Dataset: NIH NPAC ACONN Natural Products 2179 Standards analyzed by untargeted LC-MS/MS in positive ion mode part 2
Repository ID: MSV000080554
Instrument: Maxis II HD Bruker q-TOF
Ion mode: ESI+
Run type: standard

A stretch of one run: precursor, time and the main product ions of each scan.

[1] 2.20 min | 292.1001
237.0088 (27), 223.0927 (51), 214.0859 (22), 194.9989 (100), 193.0803 (24), 178.0768 (25), 176.9901 (94), 158.9990 (27), 158.0256 (20), 153.0904 (36), 153.0063 (20), 134.9959 (47), 128.0192 (19), 116.9859 (63), 105.0474 (27), 98.9746 (81), 95.0866 (26), 83.0482 (20)

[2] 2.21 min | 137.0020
125.0089 (16), 116.0056 (27), 108.0081 (8), 104.0147 (31), 99.0079 (14), 98.9839 (4), 97.0047 (7), 95.9992 (64), 95.0086 (100), 94.9882 (5), 90.0033 (6), 87.9966 (16), 87.9281 (10), 86.9921 (81), 86.0015 (21), 81.0724 (4), 79.0220 (8), 77.9867 (29)

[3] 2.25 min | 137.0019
125.0079 (9), 116.0057 (29), 107.9912 (4), 104.0137 (55), 96.9989 (11), 95.9983 (100), 95.0085 (80), 90.9284 (5), 87.9963 (12), 86.9929 (69), 86.0024 (18), 78.9917 (5), 78.0148 (6), 77.9870 (15), 77.0010 (6)

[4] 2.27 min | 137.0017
125.0114 (15), 116.0049 (12), 104.0137 (33), 102.9519 (4), 96.9991 (11), 95.9980 (73), 95.0089 (100), 86.9927 (43), 86.0031 (29), 78.9899 (6), 77.9865 (25), 76.9978 (5)

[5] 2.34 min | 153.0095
141.9884 (7), 141.0170 (20), 140.9772 (36), 139.0005 (12), 123.9738 (7), 123.0071 (15), 122.9707 (14), 110.0203 (18), 108.9859 (6), 107.9839 (9), 107.9207 (6), 104.9961 (21), 104.9539 (6), 101.0143 (8), 97.0071 (100), 90.9805 (12), 88.9938 (7), 78.9951 (40)

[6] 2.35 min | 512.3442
495.1856 (10), 417.0684 (13), 409.2808 (13), 391.7469 (13), 333.2444 (17), 324.2325 (97), 272.9255 (11), 272.1409 (15), 211.1443 (50), 184.1585 (14), 183.1517 (67), 173.0975 (13), 163.0461 (12), 160.9977 (11), 136.9744 (12), 114.0590 (16), 86.0954 (100), 70.0665 (11)

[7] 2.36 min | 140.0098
137.9489 (5), 127.9510 (6), 126.9995 (9), 125.0015 (16), 124.9655 (35), 119.0132 (11), 117.0082 (17), 116.9683 (8), 104.9948 (11), 104.9780 (6), 99.0038 (69), 97.0073 (100), 93.9712 (5), 93.1243 (11), 89.8999 (7), 88.9955 (10), 80.9932 (43), 78.9966 (48)

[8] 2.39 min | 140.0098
138.0020 (8), 135.0258 (9), 134.9771 (13), 124.9969 (19), 124.9652 (32), 122.9870 (20), 122.9541 (10), 118.0160 (20), 110.0096 (44), 109.0007 (8), 106.9553 (16), 101.9856 (12), 100.9901 (11), 99.0027 (90), 97.0078 (100), 82.9443 (9), 80.9915 (51), 78.9959 (52)

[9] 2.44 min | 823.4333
823.4402 (47), 781.4523 (7), 780.4534 (31), 779.4505 (100), 779.3736 (7), 720.3693 (11), 579.3127 (6), 561.2902 (5), 494.2057 (7), 409.1519 (5), 397.1561 (11), 369.1569 (7), 340.0953 (4), 312.1068 (4), 86.0961 (5)

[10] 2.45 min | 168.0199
151.9990 (10), 138.9936 (8), 138.0194 (45), 120.9807 (10), 117.0184 (8), 111.0040 (8), 110.0105 (22), 109.0017 (16), 108.0164 (100), 103.9948 (8), 101.9991 (69), 101.0024 (18), 100.0005 (93), 92.9931 (11), 91.9863 (13), 90.0023 (7), 87.9044 (7), 77.0096 (9)

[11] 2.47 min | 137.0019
125.0092 (13), 116.0065 (24), 104.0137 (51), 96.9953 (4), 95.9975 (85), 95.9533 (6), 95.0080 (100), 93.9013 (5), 88.0004 (4), 86.9930 (81), 86.0026 (21), 84.9607 (5), 77.9859 (10)

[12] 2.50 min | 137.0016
125.0078 (10), 116.0044 (38), 108.9970 (11), 108.0087 (5), 104.0137 (39), 95.9989 (93), 95.0083 (100), 87.9892 (4), 86.9924 (85), 86.0035 (39), 77.9883 (32), 76.9972 (17), 74.0130 (4)

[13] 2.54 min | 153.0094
141.0163 (24), 140.9806 (42), 140.0062 (15), 139.0000 (12), 132.0154 (25), 126.9971 (14), 123.0076 (29), 118.0173 (72), 114.0053 (22), 110.0175 (16), 108.9931 (52), 104.9964 (14), 101.0163 (34), 97.0088 (100), 90.9039 (14), 79.0216 (12), 78.9949 (73), 74.9296 (11)

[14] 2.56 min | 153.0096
143.9654 (8), 141.9839 (16), 141.0157 (27), 140.9786 (9), 138.9926 (8), 124.0079 (7), 123.0067 (26), 118.0184 (19), 109.0104 (21), 104.9967 (8), 101.0114 (9), 97.0071 (100), 90.9796 (15), 88.9909 (10), 87.0478 (8), 78.9960 (65), 74.9306 (10), 72.9373 (13)

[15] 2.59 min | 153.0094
141.9899 (7), 141.0146 (7), 140.9800 (35), 139.0017 (7), 124.9824 (7), 123.9716 (8), 118.0153 (7), 110.0200 (17), 109.0131 (12), 106.9759 (7), 104.9932 (8), 104.9549 (6), 101.0134 (23), 100.0066 (4), 97.0072 (100), 90.9808 (10), 90.9492 (9), 78.9968 (14)

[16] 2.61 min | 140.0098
125.0053 (9), 124.9632 (77), 122.9796 (13), 118.9971 (10), 110.0117 (10), 107.9619 (10), 99.0037 (86), 97.0089 (100), 96.9841 (10), 90.9909 (16), 89.9878 (9), 88.9928 (15), 87.9997 (10), 84.1208 (9), 80.9919 (34), 80.0226 (10), 79.0197 (34), 78.9944 (43)

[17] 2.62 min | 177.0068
147.0061 (9), 125.0115 (13), 117.0058 (15), 116.0055 (18), 108.9945 (5), 105.0131 (11), 104.0145 (49), 97.0022 (9), 96.0057 (34), 95.0093 (100), 87.9913 (6), 87.0005 (10), 86.0030 (16), 76.9970 (7)

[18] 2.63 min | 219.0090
219.0083 (12), 201.0021 (8), 176.9884 (5), 160.0077 (6), 159.0085 (100), 158.9529 (11), 145.9770 (9), 143.9814 (40), 143.9319 (6), 141.9887 (7), 140.9949 (22), 134.9555 (6), 122.9826 (17), 99.0043 (8), 97.0065 (9), 93.0687 (8), 88.9927 (7), 78.9944 (5)

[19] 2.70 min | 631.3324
631.3356 (58), 606.3528 (9), 562.3290 (9), 344.1495 (4), 334.6604 (4), 326.6603 (9), 326.1598 (28), 325.6593 (100), 310.1691 (5), 210.1553 (4), 184.0959 (7), 86.0953 (6)

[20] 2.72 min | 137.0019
125.0108 (14), 107.0025 (5), 104.0136 (31), 97.0051 (10), 95.9979 (77), 95.0093 (100), 87.9284 (11), 86.9932 (92), 86.0037 (23), 77.9877 (31), 76.9991 (9)

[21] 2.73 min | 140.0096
127.9489 (17), 125.8311 (19), 125.0016 (99), 124.9652 (75), 124.8783 (22), 122.9884 (23), 117.0113 (17), 114.0275 (37), 109.8956 (45), 108.9907 (17), 104.9558 (31), 99.0052 (53), 97.0077 (100), 89.9703 (25), 80.9931 (23), 80.9729 (17), 79.0212 (23), 78.9932 (58)

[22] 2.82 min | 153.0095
148.9345 (13), 141.0164 (19), 140.9836 (31), 139.0005 (24), 123.0070 (44), 110.0194 (61), 109.0119 (25), 106.9962 (13), 106.9728 (16), 105.9657 (25), 104.9568 (12), 97.0706 (15), 97.0077 (100), 90.9931 (14), 90.9778 (17), 87.0195 (16), 78.9958 (28), 74.9345 (22)

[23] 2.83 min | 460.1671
437.1495 (31), 421.1575 (27), 419.1417 (100), 401.1357 (64), 389.1277 (52), 382.1542 (42), 371.1177 (29), 345.1708 (86), 328.1594 (23), 253.1604 (28), 253.0452 (22), 241.0810 (21), 193.1053 (22), 191.0373 (25), 159.1185 (26), 135.0805 (22), 131.0876 (24), 105.0733 (21)

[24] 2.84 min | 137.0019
125.0125 (4), 116.0056 (28), 105.0046 (10), 104.0147 (62), 102.9534 (5), 99.0063 (11), 96.9982 (8), 95.9983 (100), 95.0089 (90), 87.9304 (7), 86.9925 (95), 86.0024 (31), 78.9927 (5), 78.9792 (9), 77.9874 (36), 76.9956 (6)

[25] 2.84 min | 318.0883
231.0746 (24), 218.0816 (28), 212.9944 (41), 198.9942 (36), 180.9846 (73), 171.0008 (55), 165.0654 (24), 162.9731 (41), 161.0106 (28), 155.0358 (21), 152.9900 (100), 149.0556 (23), 141.0659 (25), 134.9777 (73), 105.0689 (27), 102.9705 (29), 84.9594 (94), 79.0207 (47)

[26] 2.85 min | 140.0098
137.9984 (9), 131.9955 (11), 128.9995 (8), 127.9495 (9), 125.9692 (13), 124.9657 (68), 120.9938 (15), 118.9899 (9), 117.0154 (28), 110.0115 (12), 107.9573 (9), 99.0032 (52), 97.0066 (100), 96.9823 (10), 90.9865 (14), 80.9924 (43), 79.0212 (18), 78.9917 (20)

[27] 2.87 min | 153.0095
141.0173 (87), 140.9809 (69), 132.0102 (12), 127.9771 (11), 124.9858 (9), 123.9761 (9), 123.0081 (15), 122.9706 (17), 114.0016 (11), 110.0188 (33), 109.0108 (11), 104.9961 (56), 97.0077 (100), 90.9785 (17), 90.9041 (8), 88.9913 (18), 78.9968 (33), 74.9313 (13)

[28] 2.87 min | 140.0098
140.0089 (19), 129.9633 (22), 125.9749 (18), 124.9647 (40), 122.9879 (31), 119.0173 (30), 115.0121 (21), 110.0083 (25), 108.9967 (30), 108.9685 (43), 106.9591 (16), 99.0024 (85), 97.9979 (42), 97.0092 (100), 88.9899 (30), 80.9933 (62), 78.9988 (37), 78.9428 (22)

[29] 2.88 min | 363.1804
315.1655 (40), 303.1022 (100), 287.1657 (24), 235.0079 (43), 219.0101 (47), 201.1256 (21), 201.0004 (19), 157.1020 (25), 153.0689 (24), 143.0873 (26), 133.1011 (28), 131.0840 (23), 119.0869 (24), 117.0670 (23), 105.0679 (24), 95.0522 (31), 86.0971 (19), 79.0552 (22)

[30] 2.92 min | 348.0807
281.0196 (10), 239.0258 (61), 222.0187 (10), 221.0154 (100), 217.0876 (9), 203.0062 (44), 181.0871 (11), 179.0225 (71), 175.0755 (10), 161.0134 (82), 147.0813 (11), 143.0028 (41), 135.0823 (10), 128.0621 (17), 124.9902 (34), 121.0626 (8), 105.0697 (22), 85.0255 (9)

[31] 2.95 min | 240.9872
198.9937 (30), 197.0456 (7), 185.9299 (7), 180.9857 (65), 180.9613 (9), 167.0019 (5), 166.9752 (5), 162.9744 (27), 139.1106 (8), 138.9873 (11), 134.9787 (15), 133.9946 (6), 131.9063 (8), 129.0708 (6), 102.9692 (21), 102.9350 (7), 84.9582 (100), 72.0802 (6)

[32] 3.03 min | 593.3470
593.3478 (100), 489.2966 (5), 488.2902 (10), 487.2769 (12), 463.3082 (8), 344.2336 (6), 285.1570 (5), 189.1087 (6), 188.1061 (21), 186.0931 (5), 171.1481 (5), 155.1163 (5), 132.0532 (8), 131.0491 (80), 110.0959 (12), 103.0543 (7), 100.0755 (10), 98.0975 (4)

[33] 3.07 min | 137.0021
116.0050 (8), 104.0143 (62), 97.0041 (17), 95.9988 (100), 95.0728 (4), 95.0090 (95), 87.9978 (11), 87.9280 (5), 86.9920 (55), 86.0011 (35), 77.9877 (12), 76.9960 (8)

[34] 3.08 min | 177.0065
147.0092 (8), 146.0059 (9), 125.0085 (6), 117.9985 (12), 117.0019 (20), 116.0050 (21), 108.9919 (8), 108.0021 (7), 106.9988 (8), 105.0126 (6), 104.0136 (68), 97.0017 (16), 96.0063 (34), 95.0086 (100), 91.0571 (6), 86.9932 (24), 86.0019 (31), 76.9963 (7)

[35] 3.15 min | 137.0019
116.0056 (17), 104.0144 (32), 97.0059 (6), 95.9985 (53), 95.0089 (59), 86.9926 (100), 86.0017 (26), 77.9866 (13)

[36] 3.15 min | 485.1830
425.2644 (21), 365.1573 (7), 329.1346 (8), 261.1140 (13), 259.0114 (6), 235.0786 (5), 233.1208 (8), 215.1104 (6), 207.1054 (5), 201.0888 (11), 197.0934 (7), 185.0624 (8), 168.0570 (6), 145.1022 (8), 128.0629 (6), 91.0522 (5), 81.0175 (8), 79.0208 (100)

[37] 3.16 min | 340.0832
241.0240 (15), 239.0249 (48), 221.0149 (74), 219.1000 (16), 203.0064 (30), 201.0898 (24), 191.1056 (21), 185.0556 (17), 179.0224 (100), 161.0134 (90), 147.0815 (21), 145.1014 (17), 143.0023 (76), 139.0041 (20), 128.0638 (19), 124.9939 (18), 98.9751 (42), 81.0695 (17)

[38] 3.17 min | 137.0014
125.0104 (15), 118.9933 (5), 116.0061 (16), 108.0110 (5), 107.0026 (5), 104.0136 (58), 99.0039 (8), 95.9974 (100), 95.0089 (80), 87.9953 (18), 86.9924 (94), 86.0042 (38), 80.0118 (6), 77.9876 (41), 77.0000 (9), 76.9053 (4), 74.9749 (9)

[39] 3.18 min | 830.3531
830.3593 (100), 437.2052 (14), 436.1980 (39), 394.1845 (5), 350.1618 (9), 345.1783 (4), 308.1524 (9), 291.1412 (4), 290.1385 (16), 272.1231 (4), 262.1504 (4), 220.1385 (3), 215.1045 (6), 204.1087 (4), 201.0913 (8), 189.0942 (4), 182.0831 (3), 145.1010 (3)

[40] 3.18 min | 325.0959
246.9308 (75), 231.0695 (27), 212.9920 (50), 189.9174 (29), 188.9279 (39), 187.0007 (49), 186.9295 (100), 171.9057 (57), 171.0002 (28), 168.9886 (37), 168.9187 (61), 159.0084 (56), 153.8941 (30), 152.9905 (70), 134.9801 (96), 105.0674 (26), 81.0329 (31), 79.0201 (59)

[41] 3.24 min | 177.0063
147.0055 (7), 146.0070 (5), 126.0092 (10), 125.0102 (8), 117.9977 (9), 117.0034 (17), 116.0055 (19), 108.9963 (5), 105.0131 (5), 104.0149 (45), 97.0058 (11), 96.0047 (36), 95.0094 (100), 87.9962 (8), 86.9943 (12), 86.0034 (25), 77.9902 (5), 76.9961 (7)

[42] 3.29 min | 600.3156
600.3199 (84), 583.3188 (7), 582.3097 (28), 564.2976 (19), 377.1419 (12), 376.1399 (100), 332.1468 (15), 330.1331 (13), 295.1342 (8), 294.1348 (42), 276.1230 (49), 247.1162 (10), 246.1134 (57), 223.1705 (31), 205.1575 (20), 202.1252 (14), 163.1483 (9), 119.0858 (8)

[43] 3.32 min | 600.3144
600.3199 (100), 583.3164 (12), 582.3085 (27), 377.1478 (18), 376.1431 (82), 367.1371 (10), 332.1541 (23), 330.1267 (10), 294.1317 (19), 287.1604 (9), 276.1240 (54), 258.0754 (16), 250.1438 (12), 246.1124 (60), 223.1691 (23), 205.1637 (16), 202.1269 (9), 119.0853 (12)

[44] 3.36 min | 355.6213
348.0757 (16), 340.0731 (26), 338.0569 (44), 326.0574 (19), 324.0784 (17), 322.0607 (16), 321.0521 (27), 320.0432 (24), 311.0662 (17), 310.0544 (14), 284.0403 (22), 271.0383 (21), 270.0323 (48), 264.0149 (21), 241.0510 (16), 215.0269 (37), 197.0146 (28), 79.0205 (100)

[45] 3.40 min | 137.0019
125.0101 (10), 116.9916 (4), 116.0050 (16), 107.0052 (10), 104.0146 (60), 95.9982 (100), 95.0399 (8), 95.0076 (75), 87.9308 (6), 86.9904 (43), 86.0023 (39), 85.9805 (5), 77.9869 (17), 76.9995 (5), 72.9911 (5)

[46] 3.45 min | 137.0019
120.9632 (6), 116.0067 (7), 108.0115 (12), 104.0140 (41), 97.0036 (11), 95.9986 (92), 95.0097 (100), 92.9780 (4), 87.9932 (8), 86.9932 (94), 86.0033 (43), 78.9893 (5), 77.9864 (15), 76.9960 (8), 74.0101 (4)

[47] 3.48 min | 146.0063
134.9182 (19), 132.9216 (15), 120.0067 (19), 115.9756 (46), 114.9915 (17), 104.0116 (19), 99.0048 (20), 97.9977 (18), 95.9991 (98), 95.0071 (90), 90.9476 (30), 87.9975 (40), 86.9926 (100), 85.9989 (26), 77.9878 (18), 76.9890 (19), 76.0065 (23), 70.9568 (16)

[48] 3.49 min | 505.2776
505.2799 (48), 489.2980 (14), 487.2693 (28), 469.2607 (25), 421.2261 (15), 404.2210 (28), 403.2153 (100), 386.2129 (22), 357.2092 (16), 347.1908 (14), 329.1665 (14), 249.1076 (15), 205.1609 (17), 197.0457 (22), 189.1273 (20), 172.0906 (16), 167.0400 (19), 107.0876 (15)

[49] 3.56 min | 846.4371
416.2123 (15), 415.2152 (92), 295.1182 (7), 281.1340 (13), 154.9860 (4), 147.0614 (6), 136.0811 (6), 135.0810 (43), 129.0552 (5), 120.0870 (7), 119.0856 (100), 111.0458 (7), 107.0852 (15), 91.0441 (6)

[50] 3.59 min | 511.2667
511.2691 (100), 305.1022 (3), 288.0950 (6), 287.0874 (52)

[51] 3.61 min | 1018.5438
531.2808 (23), 530.2778 (100), 485.2744 (5), 484.2719 (24), 471.2589 (6), 470.2549 (25), 452.2463 (8), 425.2531 (16), 424.2500 (75), 402.1906 (4), 356.1904 (5), 216.0661 (7)

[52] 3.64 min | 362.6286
342.0955 (16), 321.0506 (19), 320.0431 (29), 318.0596 (17), 310.0705 (15), 308.0411 (22), 298.0288 (22), 295.0302 (24), 294.0262 (20), 283.0506 (22), 282.0307 (35), 270.0258 (52), 256.0198 (25), 252.0167 (19), 239.0541 (20), 229.0415 (16), 228.0306 (17), 79.0206 (100)

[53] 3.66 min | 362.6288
350.0657 (29), 343.0508 (28), 340.0615 (25), 323.0789 (26), 321.0370 (26), 315.0503 (23), 310.0258 (35), 290.0316 (33), 272.0438 (26), 271.0295 (32), 270.0265 (30), 253.9562 (26), 245.0726 (27), 215.0899 (30), 215.0196 (23), 211.0226 (24), 107.0825 (30), 79.0189 (100)

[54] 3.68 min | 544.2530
484.2352 (21), 466.2265 (52), 448.2125 (20), 438.2289 (74), 420.2189 (61), 356.1509 (18), 310.1078 (17), 300.0879 (28), 286.0698 (23), 260.0581 (24), 232.0605 (59), 231.0508 (17), 230.0455 (100), 192.0291 (40), 149.1326 (28), 109.1004 (25), 107.0851 (21), 95.0852 (36)

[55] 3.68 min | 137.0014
125.0158 (6), 118.0056 (9), 116.9946 (7), 116.0032 (11), 108.0133 (8), 107.0024 (6), 104.0144 (65), 97.0054 (11), 95.9984 (57), 95.9661 (6), 95.0789 (11), 95.0085 (76), 87.9928 (6), 86.9922 (100), 86.0035 (43), 78.0136 (7), 77.9849 (34), 73.9797 (6)

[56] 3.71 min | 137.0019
129.0078 (5), 125.0136 (13), 116.0095 (17), 108.0140 (15), 104.0143 (31), 100.9826 (5), 99.1326 (6), 95.9980 (61), 95.0091 (91), 93.8883 (9), 87.9960 (14), 87.9283 (5), 86.9934 (100), 86.9333 (5), 86.0043 (19), 83.9754 (8), 77.9879 (45), 74.0119 (10)

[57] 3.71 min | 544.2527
544.2539 (15), 498.2459 (17), 484.2313 (27), 480.2346 (13), 466.2314 (22), 439.2390 (21), 438.2308 (34), 420.2157 (44), 356.1100 (13), 328.0797 (13), 312.1230 (17), 286.0777 (16), 262.0647 (12), 260.0536 (22), 230.0453 (100), 149.1321 (22), 109.0981 (21), 95.0834 (12)

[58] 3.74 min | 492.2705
492.2755 (100), 472.2611 (8), 397.2048 (8), 370.9601 (7), 351.1849 (12), 287.0625 (8), 281.1568 (8), 270.0742 (11), 269.1030 (32), 268.0959 (91), 247.1705 (7), 223.1738 (18), 177.1666 (10), 177.0407 (8), 157.1011 (7), 125.0607 (7), 119.0854 (12), 107.0861 (8)

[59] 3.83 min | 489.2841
489.2903 (37), 471.2779 (43), 454.2701 (14), 453.2675 (24), 397.2004 (14), 369.2044 (14), 265.0978 (14), 231.1023 (16), 224.1783 (13), 223.1707 (100), 205.1624 (89), 199.0735 (13), 193.0501 (14), 189.1322 (12), 187.1507 (25), 163.1508 (15), 137.0938 (14), 125.0961 (24)

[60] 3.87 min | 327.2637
311.3097 (19), 297.1727 (13), 240.2330 (67), 226.2155 (30), 204.9484 (15), 200.1983 (21), 191.9088 (24), 188.9217 (26), 173.8986 (31), 156.9499 (12), 145.0988 (22), 129.0755 (12), 128.0704 (100), 98.9846 (16), 95.0869 (18), 95.0144 (13), 83.0919 (16), 82.0648 (16)

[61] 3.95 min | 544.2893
512.2689 (6), 485.2753 (13), 484.2706 (58), 452.2451 (12), 425.2549 (25), 424.2502 (100), 406.2515 (6), 356.1847 (4), 218.0791 (8), 217.0693 (8), 216.0668 (55), 188.0706 (5), 178.0488 (6), 149.1323 (6), 107.0840 (5)

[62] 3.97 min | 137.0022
105.0110 (11), 104.0155 (100), 102.9532 (17), 99.0077 (24), 95.9977 (32), 95.0098 (79), 90.0018 (15), 87.9963 (20), 87.9287 (21), 86.9955 (58), 86.0025 (37), 77.9863 (33)

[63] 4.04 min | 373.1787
369.1350 (21), 343.6725 (19), 343.1779 (100), 334.1734 (21), 282.1824 (24), 264.1678 (23), 243.1698 (18), 212.9894 (27), 208.0857 (26), 189.1644 (21), 171.0816 (21), 171.0025 (20), 152.9906 (77), 137.1368 (21), 134.9803 (66), 119.0910 (19), 117.0042 (18), 116.0038 (30)

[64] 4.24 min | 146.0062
134.9220 (14), 118.9043 (21), 107.9632 (13), 104.0148 (67), 103.9970 (20), 100.9404 (14), 95.9959 (21), 95.9636 (14), 95.0071 (100), 90.9496 (11), 88.9378 (15), 86.9921 (30), 77.9870 (36), 72.9389 (18)

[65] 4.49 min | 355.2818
355.2832 (100), 348.7895 (7), 313.3076 (4), 310.8694 (3), 308.8963 (4), 290.8971 (3), 279.1075 (5), 234.9565 (3), 217.9462 (11), 190.8988 (4), 181.9716 (4), 181.1253 (5), 180.0134 (4), 153.9373 (3), 136.9099 (4), 111.1089 (4), 81.0697 (4), 77.0440 (5)

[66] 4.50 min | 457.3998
457.4022 (35), 345.2740 (7), 241.2364 (7), 241.2061 (5), 240.2336 (100), 240.1962 (9), 226.2215 (7), 183.1731 (8), 128.0714 (14), 110.0597 (6), 71.0839 (8)

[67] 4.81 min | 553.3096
476.3063 (12), 475.3003 (30), 420.2428 (10), 419.2364 (65), 364.1758 (7), 363.1739 (100), 308.1124 (5), 307.1112 (61), 299.0622 (5), 252.0506 (11), 251.0474 (98), 225.0462 (9)

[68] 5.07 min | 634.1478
634.1533 (100), 632.3785 (1), 623.4244 (2), 601.4747 (2), 590.3425 (2), 570.9725 (1), 524.6666 (2), 498.2885 (1), 435.0795 (1), 423.3466 (1), 377.0834 (2), 337.9132 (1), 270.1169 (2), 266.1785 (1), 227.0602 (2), 227.0409 (1), 226.8273 (1), 199.1066 (1)

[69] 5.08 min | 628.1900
429.0928 (19), 372.0957 (22), 371.1008 (33), 359.0305 (25), 357.0720 (12), 356.0766 (20), 355.0692 (86), 301.0565 (15), 300.0631 (23), 299.0620 (82), 285.0115 (71), 283.0309 (18), 225.0437 (100), 223.0636 (46), 167.0552 (36), 149.0454 (14), 91.0575 (42), 73.0461 (27)

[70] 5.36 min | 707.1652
707.1740 (100), 695.3412 (1), 381.2937 (1), 374.0972 (1), 373.0980 (1), 359.0657 (1), 358.0852 (1), 357.0695 (1), 355.0781 (1), 302.0613 (1), 301.0596 (2), 286.0132 (1), 227.0428 (1), 225.0511 (1), 92.0539 (1), 91.0566 (1)

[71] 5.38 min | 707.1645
640.4285 (37), 552.9257 (38), 517.0645 (54), 448.1195 (39), 373.0956 (69), 371.1649 (73), 359.0631 (81), 303.0613 (81), 301.2014 (50), 299.0656 (48), 297.0974 (41), 287.0241 (55), 256.0755 (38), 243.0167 (41), 225.0475 (100), 190.9046 (50), 174.0938 (37), 167.1783 (43)

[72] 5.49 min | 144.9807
132.9441 (5), 131.9618 (23), 121.9681 (100), 108.9409 (7), 103.9573 (4), 98.9491 (4)

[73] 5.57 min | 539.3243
539.3261 (53), 515.2976 (6), 499.2797 (16), 498.2893 (16), 497.2803 (100), 441.2161 (5), 371.1682 (7), 283.2819 (10), 282.2820 (9)

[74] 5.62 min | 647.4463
647.4523 (100), 645.1907 (1), 587.5504 (1), 536.3212 (1), 535.3230 (13), 535.2585 (1), 517.3246 (3), 500.0402 (1), 424.1995 (2), 423.2068 (6), 385.6953 (1), 376.1376 (1), 357.2335 (1), 336.1113 (1), 311.0714 (2), 284.9724 (1), 91.0557 (1), 90.9764 (1)
